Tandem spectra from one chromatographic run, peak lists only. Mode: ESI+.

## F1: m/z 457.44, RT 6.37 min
strong (>30%): 441.2339 439.1943 429.0345 428.1015 415.2105
medium (5-30%): 442.2962 423.3184 422.0896 421.2914 414.3935 413.3328 400.3135 380.3759 365.3142 318.3131 314.8740 283.3293 282.0929 261.2386 203.2210 175.0869 143.1204

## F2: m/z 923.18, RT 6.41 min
strong (>30%): 905.2062 645.1855 644.2136 643.1746 627.1709
medium (5-30%): 895.3298 646.1917 628.2806 599.1990 595.1672
weak (<5%): 877.5618 617.3379 613.1656 596.2948 567.1920

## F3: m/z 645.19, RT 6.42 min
strong (>30%): 627.1888 617.2204 599.1253
medium (5-30%): 628.1516 618.2949 616.2377 613.1108 600.1912 595.2141 585.1355 571.1033 567.0713
weak (<5%): 614.1961 594.4097 584.2076 540.4027 539.3024 523.2927

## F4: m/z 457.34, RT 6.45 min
strong (>30%): 441.3717 440.4726 439.5333 429.3666 428.2868 422.4739 413.1752 342.2370 316.0963 307.3278 262.1860
medium (5-30%): 443.5253 425.0273 421.2003 397.3160 375.1993 368.3493 341.2578 261.1916 259.2723 246.1731 204.9230

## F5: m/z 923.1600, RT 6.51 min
strong (>30%): 905.1633 645.2198 644.3343 643.2076 627.1845
medium (5-30%): 895.3320 877.2192 646.2977 628.3513 599.1987
weak (<5%): 617.1215 613.2482 595.3464 567.2568

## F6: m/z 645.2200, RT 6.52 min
strong (>30%): 627.1705 617.2252 616.1785 599.2144
medium (5-30%): 628.1699 613.3196 600.2990 595.2715 594.2646 585.1993 584.2474 567.2177 540.2047
weak (<5%): 618.2993 572.2647 571.2586 557.3538 539.1973

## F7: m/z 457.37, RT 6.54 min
strong (>30%): 441.3607 439.5175 438.8717 428.1176 422.4349 413.4887 315.0911 284.3069 223.1330
medium (5-30%): 443.4296 429.3774 387.2346 374.3865 372.0681 344.1841 341.1698 316.2193 298.1907 265.2247 260.7245 254.8552 221.0233

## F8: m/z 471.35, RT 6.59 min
strong (>30%): 454.9698 382.1501 353.1835 327.0881 270.1271
medium (5-30%): 443.4076 437.0894 427.4974 425.8733 412.2613 408.1851 389.4012 387.7704 383.3027 371.4212 359.2711 357.3261 332.2129 299.9650 292.2050 279.1140 200.2564

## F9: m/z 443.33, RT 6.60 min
strong (>30%): 425.2098 415.2472 399.3512 316.3136 315.1047 299.2100
medium (5-30%): 428.0039 424.1977 414.1601 408.3206 401.3505 400.2280 383.1411 378.3571 374.3751 371.3781 305.3291 278.1776 255.2883 229.2639 226.9616 165.0805

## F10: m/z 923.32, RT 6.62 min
strong (>30%): 905.1675 645.1818 643.1479 627.1862
medium (5-30%): 895.5616 646.2936 644.1836 628.2119 599.2197
weak (<5%): 877.5639 617.2514 613.1661 600.3325 596.2518 595.1553 567.2441 283.1847

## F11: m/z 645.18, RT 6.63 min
strong (>30%): 627.1783 617.1215 616.1479 599.1601
medium (5-30%): 628.3217 618.2686 613.2105 600.1596 585.1317 567.2000 539.3537
weak (<5%): 614.3295 601.2399 595.2357 594.2979 586.2067 584.2586 571.0904 568.1552 557.2642 541.1635

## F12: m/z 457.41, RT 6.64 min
strong (>30%): 441.0925
medium (5-30%): 442.1176 439.3531 438.4076 431.9738 427.3086 424.3477 423.4506 421.3986 415.0781 413.3250 412.1184 365.0977 340.1962 336.4001 323.3316 316.3059 309.1338 307.3705 261.2096 244.0320 237.9068

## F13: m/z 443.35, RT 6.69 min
strong (>30%): 425.5089 424.9052 382.3999 347.3517 316.1796 315.0916 215.2334
medium (5-30%): 407.1858 402.4707 399.7898 355.0165 345.3190 320.1067 287.0391 281.2086 276.2911 275.2044 270.2789 253.9272 241.0642 234.1862 187.1587

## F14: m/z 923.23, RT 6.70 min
strong (>30%): 905.1938 645.1933 643.2047 627.1442
medium (5-30%): 895.5976 646.2804 644.1741 628.1734 599.2214
weak (<5%): 894.9862 877.5186 617.2263 616.2322 613.2471 595.2862 567.2545

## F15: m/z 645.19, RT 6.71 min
strong (>30%): 627.1911 617.1987 616.2379 599.2164
medium (5-30%): 628.2001 618.2958 613.1241 600.2656 595.3141 594.2553 586.2330 585.3458 584.0901 571.3134 567.2053 540.2176 539.1277
weak (<5%): 626.0568 615.5585 568.1342 541.3268 538.0210

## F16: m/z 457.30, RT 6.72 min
strong (>30%): 441.1391 439.2712 438.2619 425.2258 413.2896 331.3344 315.8103
medium (5-30%): 440.2108 426.6736 424.2733 421.2650 401.3687 398.0974 354.7685 323.2177 298.2010 289.1743 285.8660 275.1652 261.3008 204.9901 204.1762

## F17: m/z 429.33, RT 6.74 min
strong (>30%): 411.3665 371.3151 368.3139 340.9223
medium (5-30%): 403.6627 394.0909 393.4038 372.2239 357.2373 355.3867 341.9959 335.2457 312.9819 306.9538 274.3074 260.7717 237.0535 225.1082 215.1689 209.0638 180.0334 166.9562

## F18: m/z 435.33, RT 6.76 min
strong (>30%): 239.0554 132.9016
medium (5-30%): 391.3504 329.0978 285.1249 220.9805 177.0268
weak (<5%): 347.2861 241.2023 195.0213 151.0557

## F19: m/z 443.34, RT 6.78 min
strong (>30%): 426.5126 425.4504 424.3217 316.1345 315.2484
medium (5-30%): 429.4240 428.2173 400.0407 399.2612 398.2821 397.2116 396.3689 393.1546 375.4229 355.4141 329.2756 317.1888 291.2736 284.2169 283.0000 166.0517 142.9737

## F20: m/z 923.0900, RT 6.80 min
strong (>30%): 905.2055 645.2476 644.4477 643.1625 627.2420
medium (5-30%): 895.2978 877.4731 646.0762 599.1901
weak (<5%): 628.3339 625.0728 616.2307 613.2806 595.1691 567.2342

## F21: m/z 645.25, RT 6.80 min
strong (>30%): 627.2217 617.2195 616.1011 599.1882
medium (5-30%): 628.2581 613.2506 600.2458 595.2576 594.2493 585.2318 583.9601 571.3364 567.1459 540.1609 539.1595
weak (<5%): 612.3472

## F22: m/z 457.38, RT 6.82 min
strong (>30%): 441.3445
medium (5-30%): 440.2237 414.1489 413.1397 398.3411 396.9274 341.2501 321.0209 317.2542 316.0151 315.1471 298.0888 248.8316 199.1848 193.9816 133.0715
weak (<5%): 447.8870 443.4094 438.2370 409.1852 272.1293 171.9817

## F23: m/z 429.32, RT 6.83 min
strong (>30%): 393.2560 371.1765 341.0511
medium (5-30%): 411.3369 410.7217 396.0251 394.3560 387.2593 372.3364 357.3320 348.3934 341.9638 328.8906 317.2553 292.9002 263.1729 261.1638 253.3131 243.2751 223.0236 215.1144 198.1182

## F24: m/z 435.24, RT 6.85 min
strong (>30%): 239.0945 132.9728
medium (5-30%): 391.3876 329.0359 285.1096 241.0984 221.1222 177.1044
weak (<5%): 347.2564 197.1018 195.0526 151.0522 141.0175 135.1804

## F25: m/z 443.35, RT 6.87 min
strong (>30%): 441.6961 399.3645 316.2199 315.2205
medium (5-30%): 424.3847 415.0317 411.3935 400.4530 397.3293 362.0143 341.1452 327.2849 317.1978 287.2709 275.1350 266.3329 261.0511 246.9633 243.9636 227.2747 216.1692 211.1618

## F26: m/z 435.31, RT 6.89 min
strong (>30%): 239.0611 133.0367
medium (5-30%): 391.2444 329.0470 285.1177 241.1981 240.1233 221.1177 177.0846
weak (<5%): 347.1846 330.1653 195.0278 151.0642 125.0022

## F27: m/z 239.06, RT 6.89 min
strong (>30%): 132.9703
medium (5-30%): 195.0090 176.9784 151.1003 134.0013 88.9736

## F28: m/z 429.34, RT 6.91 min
strong (>30%): 411.1878 371.3087
medium (5-30%): 414.1470 413.4513 399.2300 393.9642 393.0181 385.2704 379.3461 372.3496 369.1891 346.3260 345.0977 342.2288 341.0444 325.0310 288.3151 285.3086 272.2563 164.1080
weak (<5%): 383.8322 374.9475

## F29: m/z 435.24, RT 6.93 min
strong (>30%): 239.1104 133.0108
medium (5-30%): 391.3452 329.0507 285.1764 221.1239 194.9399 177.0217
weak (<5%): 347.0637 241.1714 151.1294

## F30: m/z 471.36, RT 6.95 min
strong (>30%): 455.2495 453.1854 443.1667 261.1546
medium (5-30%): 457.4410 442.2981 438.2413 435.4756 427.1610 421.9838 415.1211 315.2431 285.0330 270.0588 240.2980 233.0899 227.0037 171.2221
weak (<5%): 277.1693

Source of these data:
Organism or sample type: Ostreococcus marinus
Mass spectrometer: LTQ XL
Preparation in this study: Total lipid extracts of phytoplankton cultures analysed by LC-MS on an LTQ XL in positive ion mode.
Extract: total lipid extract
Method: LTQ XL, positive mode
Title: Eukaryotic marine phytoplankton cultures total lipid extracts positive mode
